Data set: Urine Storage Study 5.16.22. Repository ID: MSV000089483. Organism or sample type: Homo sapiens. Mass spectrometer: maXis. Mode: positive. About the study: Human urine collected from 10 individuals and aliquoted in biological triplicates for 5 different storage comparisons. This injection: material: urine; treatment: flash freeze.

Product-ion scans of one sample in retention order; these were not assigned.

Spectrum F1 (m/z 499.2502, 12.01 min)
123.040[1.00]
135.077[0.31]
137.057[0.35]
181.080[0.77]
193.079[0.44]
255.115[0.34]

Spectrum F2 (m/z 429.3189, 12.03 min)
95.047[0.05]
193.083[0.06]
255.117[0.05]
427.292[0.13]
429.320[1.00]

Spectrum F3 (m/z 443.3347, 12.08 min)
121.061[0.03]
123.041[0.07]
139.071[0.03]
165.089[0.03]
183.061[0.05]
195.102[0.04]
239.132[0.03]
251.119[0.03]
253.139[0.03]
311.151[0.05]
315.180[0.04]
441.249[0.04]
441.295[0.04]
443.335[1.00]

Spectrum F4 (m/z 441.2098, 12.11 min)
123.042[1.00]
137.059[0.29]
179.068[0.26]
195.100[0.31]
197.072[0.26]
209.113[0.28]
223.093[0.36]
255.122[0.36]
439.233[0.33]
